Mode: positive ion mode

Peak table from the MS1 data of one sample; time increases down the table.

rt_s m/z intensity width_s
489 455.320 3.5e3 6
489 563.428 3.4e3 3
489 461.264 1.9e4 11
489 563.233 4.8e3 4
489 790.563 4.1e3 8
489 787.621 3.7e3 2
489 877.577 3.5e3 3
489 441.299 5.7e3 9
490 512.503 1.3e4 3
490 719.628 7.2e3 3
490 292.114 3.5e3 40
490 158.154 4.2e3 40
490 248.052 3.9e3 2
491 494.313 1.1e4 5
491 218.148 4.7e3 10
491 462.268 3.5e3 13
491 365.300 1.4e4 4
492 217.104 1.0e4 8
492 220.023 4.7e3 3
492 230.141 3.5e3 7
492 383.203 1.7e4 25
492 248.059 3.6e3 3
492 494.565 1.0e4 3
492 643.255 3.5e3 4
493 199.188 9.0e3 60
493 351.288 7.1e3 3
493 247.163 5.0e3 3
493 199.036 1.5e4 3
493 433.270 1.0e4 16
493 516.383 4.0e3 5
494 194.154 1.9e4 183
494 496.376 1.8e4 3
494 220.026 5.4e3 2
494 787.606 4.3e3 3
494 354.284 7.9e3 37
495 229.142 9.7e3 13
495 280.098 4.7e3 2
495 427.304 6.7e3 66
495 460.271 4.4e3 14
495 568.567 4.0e3 5
495 399.252 3.6e3 23
495 341.302 4.7e3 3
495 568.561 4.1e3 3
496 494.315 9.5e3 29
496 421.269 5.5e3 13
496 280.095 4.8e3 2
496 229.139 1.0e4 7
496 220.023 5.6e3 3
496 384.305 4.2e3 3
496 610.576 5.3e3 4
496 230.141 4.1e3 3
497 248.055 4.0e3 4
497 428.335 1.1e4 23
497 336.327 8.2e3 3
497 336.323 8.9e3 3
497 474.266 4.6e3 8
497 560.407 4.0e3 3
498 568.428 1.5e4 3
498 489.363 7.0e3 5
498 247.167 6.3e3 5
498 516.387 6.0e3 17
498 560.411 4.2e3 9
498 230.138 3.8e3 3
498 243.941 3.7e3 4
499 280.098 4.5e3 2
499 384.310 4.3e3 15
500 230.141 4.1e3 3
500 149.082 6.3e3 24
500 245.099 4.0e3 4
501 245.102 3.9e3 3
502 236.070 6.7e3 42
502 341.303 1.9e4 3
502 312.091 5.9e3 4
502 425.214 1.7e4 62
502 163.097 5.0e3 161
502 685.434 1.4e4 13
502 633.145 1.1e4 3
502 421.235 3.4e3 16
503 357.138 7.7e3 76
503 407.330 3.9e3 6
503 355.068 3.7e3 2
503 371.103 3.6e3 2
503 633.151 1.3e4 3
503 280.095 4.9e3 9
503 248.055 4.8e3 5
503 243.944 3.8e3 5
504 663.452 1.5e4 14
504 217.107 1.4e4 4
504 236.070 6.6e3 6
504 522.597 1.3e4 4
504 426.213 3.7e3 3
504 215.093 3.6e3 8
505 299.141 1.7e4 3
505 584.263 6.0e3 3
505 607.249 7.3e3 3
505 585.267 6.3e3 3
505 362.238 4.0e3 21
506 708.504 2.1e4 16
506 299.137 1.6e4 3
506 284.295 3.7e3 2
506 820.614 3.5e3 3
506 220.026 6.1e3 6
506 561.407 3.6e3 3
507 229.139 1.1e4 8
507 709.508 8.8e3 16
507 781.548 3.4e3 4
507 776.586 6.9e3 3
507 461.270 4.3e3 4
508 190.107 4.5e3 100
508 229.142 1.1e4 12
508 737.514 6.7e3 3
508 567.381 2.3e4 3
508 732.560 1.4e4 3
508 248.059 4.1e3 3
508 638.603 3.7e3 5
509 688.533 2.0e4 4
509 693.487 1.0e4 4
509 638.613 3.9e3 3
509 593.393 8.4e3 4
510 644.508 2.3e4 4
510 649.463 1.9e4 4
510 236.073 5.8e3 5
510 209.200 2.1e4 2
510 284.295 2.0e4 2
510 366.375 8.6e3 2
510 280.095 6.4e3 7
510 167.993 5.6e3 9
511 628.510 6.6e3 4
511 245.099 4.7e3 5
511 230.141 4.5e3 21
511 715.149 4.1e3 3
511 600.482 2.3e4 4
511 556.457 2.1e4 4
511 217.104 1.7e4 23
511 229.142 1.2e4 10
511 584.487 1.2e4 4
511 540.460 1.0e4 4
511 512.428 6.1e3 5
511 621.438 6.0e3 11
512 110.071 8.4e3 138
512 148.086 7.5e3 124
512 162.102 5.3e3 138
513 261.130 1.4e4 44
513 164.117 4.2e3 107
514 150.102 7.1e3 76
515 371.246 5.6e3 3
515 429.238 1.1e4 4
515 413.636 8.8e3 2
515 167.035 4.4e3 5
515 149.023 1.6e4 4
515 121.029 4.9e3 5
516 220.023 6.5e3 10
517 217.107 1.5e4 3
517 550.627 7.8e3 5
517 280.098 4.2e3 5
518 248.059 4.4e3 4
518 261.130 1.5e4 16
519 425.211 1.6e4 4
519 401.340 7.8e3 3
519 437.194 7.6e3 4
519 218.148 3.7e3 5
519 234.040 2.1e4 148
519 406.329 9.5e3 2
519 349.183 5.5e3 52
519 783.561 4.9e3 4
520 487.279 4.3e3 13
520 306.129 3.3e3 17
520 459.300 1.1e4 3
520 481.283 9.1e3 3
520 247.167 5.8e3 9
520 403.237 5.0e3 3
520 426.217 3.6e3 30
520 504.363 5.8e3 5
520 473.363 3.3e3 9
520 504.358 5.9e3 3
520 427.299 4.4e3 10
520 489.359 3.6e3 16
521 406.265 6.0e3 7
522 220.023 6.6e3 2
522 245.099 4.3e3 9
523 105.954 8.2e3 156
523 280.095 4.2e3 10
524 103.956 1.8e4 148
524 166.106 9.9e3 83
524 337.103 3.4e3 11
525 321.316 7.3e3 3
525 472.361 3.5e3 14
525 625.394 3.4e3 8
525 220.026 6.6e3 6
526 220.023 6.6e3 7
526 229.142 9.5e3 12
527 199.966 4.0e3 3
527 230.141 3.6e3 14
528 248.055 4.3e3 7
528 217.104 1.7e4 7
529 247.163 4.3e3 2
529 245.099 4.1e3 2
530 312.327 1.6e4 3
530 229.139 8.2e3 2
531 441.297 1.6e4 7
